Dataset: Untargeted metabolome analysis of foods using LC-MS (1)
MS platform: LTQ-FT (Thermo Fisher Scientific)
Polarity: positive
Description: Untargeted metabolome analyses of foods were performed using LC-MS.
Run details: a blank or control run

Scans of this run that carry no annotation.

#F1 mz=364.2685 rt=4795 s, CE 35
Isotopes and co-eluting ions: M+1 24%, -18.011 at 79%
m/z 346.1420 | 100.0; 328.9880 | 40.7; 191.1494 | 29.6; 164.9672 | 21.9; 209.1223 | 17.6; 313.1000 | 15.3; 189.2120 | 13.0; 295.2981 | 11.8; 137.1519 | 11.7; 347.0890 | 10.7; 149.0879 | 10.6; 113.0109 | 10.5; 306.2953 | 9.4; 294.0463 | 9.1

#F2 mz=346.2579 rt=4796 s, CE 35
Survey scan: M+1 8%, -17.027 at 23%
m/z 328.2806 | 100.0; 293.2940 | 51.1; 310.3362 | 40.5; 253.1473 | 37.9; 329.0783 | 36.1; 297.3126 | 27.3; 275.3091 | 24.3; 315.2176 | 22.8; 237.0895 | 18.1; 239.1003 | 17.9; 278.8891 | 17.6; 199.2035 | 17.5; 235.0590 | 15.5; 326.2321 | 14.6

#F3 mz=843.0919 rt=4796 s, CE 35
m/z 803.1189 | 100.0; 764.1211 | 51.0; 788.5515 | 36.3; 805.2083 | 30.7; 780.4422 | 28.9; 835.9439 | 28.1; 408.1926 | 21.7; 556.3320 | 17.3; 295.1317 | 13.5; 651.5704 | 11.8; 824.4769 | 10.3

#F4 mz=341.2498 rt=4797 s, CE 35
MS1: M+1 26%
m/z 323.3473 | 100.0; 247.2632 | 4.1; 305.2939 | 3.3; 161.0309 | 2.2

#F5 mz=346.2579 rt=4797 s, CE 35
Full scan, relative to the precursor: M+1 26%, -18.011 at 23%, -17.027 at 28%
m/z 328.2729 | 100.0; 275.2180 | 65.8; 297.2297 | 49.8; 211.1340 | 48.8; 310.9447 | 42.0; 293.2112 | 35.8; 237.2022 | 29.7; 329.1021 | 28.0; 266.8976 | 23.6; 167.0645 | 20.6; 163.1188 | 18.8; 183.1993 | 12.8; 251.0950 | 12.1; 269.2414 | 11.8

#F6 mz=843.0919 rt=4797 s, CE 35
m/z 499.4908 | 100.0; 786.7346 | 95.1; 408.2168 | 67.6; 824.5135 | 63.1; 610.4539 | 55.1; 258.3245 | 46.1; 799.6706 | 34.2; 798.8766 | 32.0; 686.7431 | 30.4; 710.1338 | 27.1; 460.4508 | 21.2; 590.9683 | 11.3; 262.3060 | 10.2

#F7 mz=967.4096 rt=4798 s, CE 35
m/z 771.4037 | 100.0; 949.2747 | 53.7; 744.9349 | 38.2; 908.1788 | 35.2; 367.1948 | 32.8; 503.5982 | 21.5; 801.3192 | 18.2; 923.7595 | 10.4

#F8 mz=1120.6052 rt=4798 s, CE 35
m/z 884.8567 | 100.0; 981.9294 | 20.6

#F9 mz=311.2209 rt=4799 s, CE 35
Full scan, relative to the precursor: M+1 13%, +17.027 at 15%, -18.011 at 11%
m/z 293.1279 | 100.0; 275.2289 | 21.3; 251.2252 | 2.7; 270.0440 | 2.6; 167.0703 | 2.5; 227.2429 | 2.2; 183.1676 | 2.1; 225.0404 | 2.0

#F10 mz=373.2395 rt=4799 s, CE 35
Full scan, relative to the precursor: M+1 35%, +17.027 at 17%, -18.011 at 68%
m/z 355.1935 | 100.0; 279.2343 | 20.0; 215.2220 | 10.4; 281.1905 | 10.1; 197.1730 | 9.1; 327.2241 | 6.7; 283.2510 | 6.0; 337.3695 | 5.8; 265.0860 | 5.7; 173.0842 | 4.7; 180.9153 | 4.7; 341.2219 | 4.5; 223.1064 | 4.1; 251.2695 | 4.1

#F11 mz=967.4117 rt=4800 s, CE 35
m/z 960.9839 | 100.0; 921.6700 | 48.2

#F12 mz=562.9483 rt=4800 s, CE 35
m/z 524.9268 | 100.0; 545.5601 | 91.5; 521.9996 | 77.6; 541.7851 | 67.1; 515.4548 | 63.2; 464.3173 | 60.5; 553.5482 | 58.3; 397.2515 | 45.6; 529.3782 | 39.8; 211.0507 | 37.2; 530.9273 | 35.1; 356.8882 | 35.1; 260.8038 | 29.8; 527.4177 | 25.6

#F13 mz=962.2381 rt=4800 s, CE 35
m/z 817.5596 | 100.0; 553.2775 | 84.6; 587.4669 | 78.4; 657.8749 | 46.3; 606.2175 | 42.1

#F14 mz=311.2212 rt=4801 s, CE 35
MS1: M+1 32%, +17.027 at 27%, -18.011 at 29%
m/z 293.1668 | 100.0; 275.1477 | 20.8; 253.2169 | 7.6; 169.0211 | 3.5; 155.1770 | 2.2; 251.2766 | 2.1

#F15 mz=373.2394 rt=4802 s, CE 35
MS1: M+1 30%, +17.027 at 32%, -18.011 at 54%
m/z 355.2024 | 100.0; 279.2350 | 30.3; 281.1721 | 21.9; 337.3010 | 14.7; 356.1966 | 8.5; 179.0062 | 8.3; 214.9256 | 7.6; 173.1066 | 6.6; 184.9903 | 5.8; 261.3150 | 5.2; 174.8282 | 5.1; 150.9483 | 4.4; 243.1190 | 4.2; 203.0730 | 4.0

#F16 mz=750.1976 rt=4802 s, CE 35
m/z 731.3765 | 100.0; 732.2943 | 63.4; 457.0936 | 59.7; 483.0750 | 57.1; 503.9172 | 41.2; 663.9866 | 30.1; 661.6594 | 29.8; 604.1100 | 29.1; 703.5209 | 23.3; 733.2525 | 20.5; 393.0687 | 16.7; 677.8833 | 10.9; 397.0602 | 10.1; 690.4183 | 9.7

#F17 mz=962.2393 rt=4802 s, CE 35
m/z 953.2183 | 100.0; 912.6080 | 53.5; 943.5845 | 34.3; 941.7429 | 30.9; 904.2652 | 28.0; 935.8193 | 10.0; 918.5413 | 5.5; 926.4627 | 5.5

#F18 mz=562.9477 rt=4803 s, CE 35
m/z 544.4553 | 100.0; 519.2455 | 84.4; 516.7333 | 77.8; 545.5079 | 62.1; 526.7990 | 62.0; 431.2323 | 61.8; 517.5598 | 48.6; 495.3432 | 45.4; 526.0772 | 37.7; 335.0439 | 36.0; 235.0549 | 32.1; 554.0524 | 27.8; 218.2214 | 27.3; 390.3350 | 26.0

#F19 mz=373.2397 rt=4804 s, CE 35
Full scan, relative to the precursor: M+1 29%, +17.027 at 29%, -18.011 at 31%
m/z 355.2883 | 100.0; 279.1620 | 23.5; 281.3229 | 17.9; 337.2222 | 14.7; 175.0341 | 14.5; 196.9298 | 8.4; 356.1964 | 7.0; 195.1904 | 6.1; 252.2262 | 5.5; 265.0654 | 4.5; 285.1569 | 4.3; 275.1423 | 3.2; 117.1378 | 3.1; 128.9962 | 3.0

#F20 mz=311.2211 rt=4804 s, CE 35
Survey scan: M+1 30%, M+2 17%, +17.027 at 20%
m/z 293.1323 | 100.0; 275.2730 | 15.6; 253.0188 | 5.6; 267.0846 | 3.6; 269.3013 | 3.5; 239.0554 | 3.1; 265.3063 | 2.4; 199.2185 | 2.1

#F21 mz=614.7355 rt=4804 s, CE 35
m/z 596.7162 | 100.0; 582.6417 | 35.5; 518.9582 | 35.1; 597.5121 | 34.7; 243.2444 | 21.6; 594.0706 | 20.5; 451.1842 | 16.0; 412.3506 | 14.3; 486.0097 | 14.0; 571.4699 | 11.8; 357.1776 | 11.6; 500.1065 | 11.2; 331.9213 | 10.7; 578.4097 | 10.2

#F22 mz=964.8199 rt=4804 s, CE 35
m/z 959.6902 | 100.0; 834.9603 | 92.9; 570.0272 | 77.6; 742.8440 | 56.4; 947.6362 | 52.8; 913.2437 | 35.4; 612.3974 | 29.4; 928.0001 | 19.3; 864.5139 | 15.8

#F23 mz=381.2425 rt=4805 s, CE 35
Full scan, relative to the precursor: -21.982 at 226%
m/z 363.2116 | 100.0; 340.0562 | 11.2; 371.7222 | 5.1; 364.1021 | 4.9; 293.1923 | 4.7; 321.2784 | 4.7; 253.0451 | 4.6; 271.2185 | 3.5; 283.2931 | 3.3; 213.1124 | 3.1; 335.3318 | 2.6; 351.3445 | 2.6; 313.0723 | 2.6; 372.8488 | 2.2

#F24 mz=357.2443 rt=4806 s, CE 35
m/z 341.2025 | 100.0; 251.2836 | 17.1; 265.2543 | 5.5; 323.3350 | 3.7

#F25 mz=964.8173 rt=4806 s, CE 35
m/z 743.9039 | 100.0; 867.3017 | 40.7; 951.4082 | 28.1; 685.1535 | 14.6; 290.2749 | 11.5

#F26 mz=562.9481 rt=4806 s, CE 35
m/z 430.4752 | 100.0; 535.0995 | 71.9; 475.2155 | 69.2; 213.0891 | 55.0; 544.1749 | 53.4; 553.7180 | 52.7; 554.6702 | 46.1; 545.3953 | 45.8; 309.2551 | 44.1; 397.2356 | 43.1; 503.3473 | 42.9; 495.1764 | 23.9; 433.3533 | 20.8; 396.2576 | 19.4

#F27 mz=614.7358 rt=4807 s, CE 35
m/z 596.1915 | 100.0; 595.2587 | 77.1; 578.7005 | 63.0; 565.3052 | 56.4; 579.7101 | 54.2; 514.6712 | 44.9; 598.1385 | 44.6; 553.3618 | 42.1; 597.0613 | 37.9; 598.7586 | 36.3; 475.6745 | 35.7; 572.7911 | 33.1; 594.3192 | 32.3; 566.1888 | 31.6

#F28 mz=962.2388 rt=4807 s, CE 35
m/z 804.2198 | 100.0; 557.5955 | 99.2; 837.8078 | 87.0; 798.1052 | 75.8; 739.0147 | 51.0; 850.6555 | 29.8; 880.1948 | 19.3

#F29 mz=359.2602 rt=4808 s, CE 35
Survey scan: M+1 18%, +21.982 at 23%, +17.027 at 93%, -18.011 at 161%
m/z 341.2895 | 100.0; 251.3081 | 18.1; 265.3276 | 8.8; 323.2634 | 5.7; 315.2988 | 3.2; 233.2669 | 2.7

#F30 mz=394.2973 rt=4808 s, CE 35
m/z 377.3040 | 100.0; 271.2480 | 49.2; 241.2700 | 44.8; 348.3758 | 39.7; 341.0842 | 37.7; 385.8619 | 37.3; 327.2775 | 36.9; 288.0764 | 30.7; 269.0472 | 25.6; 163.1774 | 23.5; 344.8867 | 23.1; 307.0679 | 16.5; 353.2008 | 12.3; 335.0928 | 11.2

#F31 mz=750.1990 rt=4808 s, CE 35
m/z 645.5579 | 100.0; 410.2957 | 67.9; 621.2485 | 48.0; 721.9178 | 46.9; 706.2440 | 45.3; 703.0953 | 43.6; 223.0258 | 38.4; 263.1248 | 38.4; 610.9175 | 33.8; 687.4525 | 33.5; 709.4713 | 31.4; 504.4496 | 31.2; 704.2722 | 30.5; 713.7350 | 30.4

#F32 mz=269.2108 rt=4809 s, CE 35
m/z 251.1851 | 100.0; 211.0591 | 13.5; 209.1565 | 12.1; 233.2062 | 10.8; 169.0938 | 9.1; 241.1638 | 7.3; 135.0973 | 6.5; 205.1271 | 6.3; 196.9363 | 6.0; 225.0788 | 6.0; 223.2003 | 5.9; 182.9924 | 4.9; 214.9274 | 4.9; 227.1355 | 4.6

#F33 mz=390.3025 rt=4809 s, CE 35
m/z 341.2009 | 100.0; 355.1150 | 10.6; 359.2663 | 7.6; 372.2736 | 4.1

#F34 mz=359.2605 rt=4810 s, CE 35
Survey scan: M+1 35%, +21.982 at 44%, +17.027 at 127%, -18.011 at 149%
m/z 341.2425 | 100.0; 251.2121 | 11.9; 323.3764 | 8.8; 265.1120 | 8.3; 348.2936 | 4.1; 301.1715 | 2.3

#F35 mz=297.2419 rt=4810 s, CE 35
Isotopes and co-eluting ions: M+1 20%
m/z 279.2447 | 100.0; 196.9961 | 6.0; 239.1171 | 5.1; 221.2382 | 3.4; 169.0588 | 2.7; 225.1716 | 2.7; 261.2829 | 2.5; 254.9940 | 2.2

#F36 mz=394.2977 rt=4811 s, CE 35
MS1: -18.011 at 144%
m/z 376.1259 | 100.0; 377.3082 | 38.3; 322.8622 | 31.1; 341.3069 | 26.4; 296.2903 | 20.7; 213.1156 | 19.8; 358.7991 | 18.4; 344.9255 | 16.5; 154.9747 | 12.3; 279.1768 | 11.7; 228.9539 | 10.2; 219.2467 | 7.9; 326.3566 | 7.9; 324.7101 | 7.2

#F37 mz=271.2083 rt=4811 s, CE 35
m/z 253.1860 | 100.0; 143.0129 | 6.0; 193.0150 | 5.5; 147.0578 | 4.6; 155.0852 | 4.2; 229.1691 | 4.0; 128.9576 | 3.6; 156.9708 | 2.8; 172.9030 | 2.6; 211.1467 | 2.3; 135.0254 | 2.2; 123.0731 | 2.1; 225.1810 | 2.0

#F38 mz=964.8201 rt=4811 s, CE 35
m/z 801.2803 | 100.0; 687.2516 | 99.5; 808.5050 | 99.2; 890.1059 | 76.6; 736.1181 | 48.7

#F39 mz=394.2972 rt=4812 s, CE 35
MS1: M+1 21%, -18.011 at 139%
m/z 376.1537 | 100.0; 341.2675 | 65.9; 210.9452 | 40.1; 376.9547 | 35.6; 248.9656 | 14.6; 348.1252 | 14.2; 335.7954 | 13.8; 352.2156 | 13.0; 366.4019 | 5.7; 334.9262 | 5.1; 351.0869 | 3.7; 333.0059 | 3.4; 260.1409 | 3.1; 363.2491 | 2.2

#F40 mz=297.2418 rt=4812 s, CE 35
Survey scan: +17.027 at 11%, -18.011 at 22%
m/z 279.2834 | 100.0; 239.2488 | 8.8; 197.0455 | 5.2; 243.2505 | 4.1; 256.0013 | 3.8; 126.9997 | 3.6; 261.2272 | 2.5; 144.0925 | 2.3; 135.0461 | 2.2

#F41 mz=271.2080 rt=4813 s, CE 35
m/z 253.1476 | 100.0; 156.9356 | 6.0; 229.0815 | 5.2; 193.1933 | 4.9; 171.0101 | 4.1; 155.1170 | 3.6; 128.9004 | 3.6; 211.0724 | 3.4; 142.9214 | 2.8; 140.9895 | 2.6; 147.0119 | 2.5; 225.1258 | 2.4; 185.0837 | 2.3; 235.1719 | 2.2

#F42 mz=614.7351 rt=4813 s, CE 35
m/z 530.7204 | 100.0; 597.3994 | 92.0; 366.3394 | 81.4; 565.2447 | 78.0; 278.9069 | 64.0; 363.1342 | 60.1; 596.3890 | 59.8; 433.2822 | 55.3; 343.7100 | 53.1; 271.0216 | 48.9; 334.1760 | 32.3; 259.2976 | 22.7; 532.5296 | 20.4; 455.3143 | 15.8

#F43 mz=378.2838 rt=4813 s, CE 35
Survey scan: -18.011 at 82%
m/z 360.4030 | 100.0; 361.1614 | 69.7; 289.0211 | 48.4; 343.1358 | 40.3; 277.2697 | 27.8; 148.9314 | 26.2; 169.1591 | 23.5; 189.1788 | 20.5; 128.1217 | 17.6; 215.9440 | 17.3; 133.0594 | 14.8; 186.9441 | 14.8; 216.8577 | 13.6; 347.2372 | 12.7

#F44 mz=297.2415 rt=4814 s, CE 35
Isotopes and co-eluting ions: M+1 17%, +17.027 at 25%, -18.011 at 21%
m/z 279.1932 | 100.0; 239.2247 | 9.3; 197.0908 | 4.3; 183.2131 | 3.0; 251.1771 | 3.0; 261.2613 | 2.9; 139.0263 | 2.2; 280.1372 | 2.1; 243.2808 | 2.0

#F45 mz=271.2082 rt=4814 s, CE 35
m/z 253.1890 | 100.0; 157.0025 | 6.8; 142.9833 | 6.0; 211.1284 | 5.6; 229.2705 | 4.0; 193.1600 | 3.9; 171.0071 | 3.8; 128.9348 | 3.8; 147.1077 | 3.7; 183.0992 | 2.8; 154.9767 | 2.8; 197.0005 | 2.6; 235.0651 | 2.5; 109.0524 | 2.1

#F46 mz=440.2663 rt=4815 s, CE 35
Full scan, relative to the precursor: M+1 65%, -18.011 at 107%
m/z 422.1952 | 100.0; 421.4302 | 39.5; 425.5061 | 22.2; 408.2841 | 20.7; 240.1096 | 15.4; 201.1273 | 13.2; 431.3809 | 9.5; 377.1238 | 9.3; 376.3044 | 9.2; 386.3340 | 7.9; 346.0888 | 7.7; 277.1929 | 7.3; 404.3360 | 6.9; 337.0646 | 6.7

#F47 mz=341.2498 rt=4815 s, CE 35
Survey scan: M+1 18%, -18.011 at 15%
m/z 324.2727 | 100.0; 293.1879 | 11.0; 311.2545 | 4.4; 248.2388 | 2.9; 325.3402 | 2.3

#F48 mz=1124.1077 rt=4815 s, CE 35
m/z 739.1206 | 100.0; 765.4506 | 73.5; 1045.3960 | 64.7; 992.1018 | 51.8; 591.9819 | 50.4; 459.6524 | 18.5; 809.1909 | 17.4; 630.4967 | 15.5

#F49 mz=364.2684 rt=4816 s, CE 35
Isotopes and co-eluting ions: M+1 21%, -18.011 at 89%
m/z 346.0313 | 100.0; 347.1935 | 48.6; 327.8062 | 20.7; 251.2322 | 19.3; 173.0519 | 18.9; 294.3261 | 14.1; 357.1838 | 13.4; 322.3707 | 11.9; 219.2021 | 9.8; 120.9825 | 9.4; 259.2602 | 8.3; 289.3416 | 8.1; 314.9037 | 7.6; 206.7601 | 7.2

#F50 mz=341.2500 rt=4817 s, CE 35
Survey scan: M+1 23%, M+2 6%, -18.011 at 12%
m/z 325.2676 | 100.0; 307.2137 | 4.1

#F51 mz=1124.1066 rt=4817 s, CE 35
m/z 990.3489 | 100.0; 779.0773 | 41.1; 760.1340 | 30.6; 878.0654 | 29.1; 546.3105 | 20.5; 991.8564 | 18.1; 1080.8667 | 16.8; 768.1371 | 16.8; 991.0300 | 14.1

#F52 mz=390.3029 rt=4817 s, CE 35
m/z 341.2711 | 100.0; 359.1928 | 10.9; 373.0995 | 4.8; 355.1865 | 4.8; 323.2027 | 3.1; 313.0821 | 3.0; 372.3748 | 2.7

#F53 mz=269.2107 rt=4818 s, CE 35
m/z 251.2185 | 100.0; 223.0280 | 21.1; 209.0514 | 9.8; 233.1818 | 9.7; 227.1806 | 8.4; 155.1156 | 7.4; 205.2426 | 5.6; 135.1084 | 5.4; 195.1855 | 4.9; 151.1771 | 4.9; 143.0428 | 4.9; 187.1913 | 4.7; 211.0526 | 4.7; 214.9494 | 4.6

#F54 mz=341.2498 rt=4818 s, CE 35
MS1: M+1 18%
m/z 323.2812 | 100.0; 305.3004 | 2.6

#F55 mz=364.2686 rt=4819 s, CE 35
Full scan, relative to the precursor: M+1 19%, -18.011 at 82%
m/z 345.9185 | 100.0; 333.2401 | 55.8; 347.0260 | 42.7; 135.1647 | 21.8; 323.1564 | 20.3; 328.3264 | 18.0; 266.2990 | 17.6; 148.9405 | 17.3; 290.1089 | 15.5; 199.0386 | 13.5; 123.0128 | 13.0; 251.2548 | 11.7; 207.8107 | 10.6; 329.0946 | 10.4

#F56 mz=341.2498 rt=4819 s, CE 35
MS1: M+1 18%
m/z 325.2458 | 100.0; 307.2489 | 6.0

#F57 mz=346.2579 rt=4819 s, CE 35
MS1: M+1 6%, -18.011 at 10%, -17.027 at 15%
m/z 328.2248 | 100.0; 275.1679 | 44.1; 329.0705 | 41.4; 293.3047 | 29.4; 253.2154 | 27.1; 227.0214 | 25.7; 234.8460 | 15.8; 225.2729 | 13.1; 309.6801 | 13.1; 271.2724 | 11.9; 153.1480 | 10.2; 195.1499 | 10.1; 327.1949 | 9.6; 267.9942 | 9.1

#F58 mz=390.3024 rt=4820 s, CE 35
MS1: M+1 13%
m/z 341.3464 | 100.0; 358.9236 | 14.6; 355.2350 | 13.0; 372.3129 | 5.0; 373.1577 | 3.6

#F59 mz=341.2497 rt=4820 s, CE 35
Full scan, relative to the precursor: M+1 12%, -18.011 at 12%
m/z 323.2768 | 100.0; 247.2621 | 5.0; 135.0049 | 2.1

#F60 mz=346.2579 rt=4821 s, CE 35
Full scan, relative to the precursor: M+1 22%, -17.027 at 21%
m/z 328.2192 | 100.0; 329.1653 | 55.5; 275.2428 | 48.9; 293.2258 | 31.6; 279.2607 | 23.0; 248.9238 | 20.0; 251.0936 | 19.6; 199.0905 | 15.7; 169.0042 | 14.7; 196.9895 | 13.7; 281.2648 | 13.2; 179.1441 | 12.4; 231.1535 | 10.0; 235.0034 | 9.9
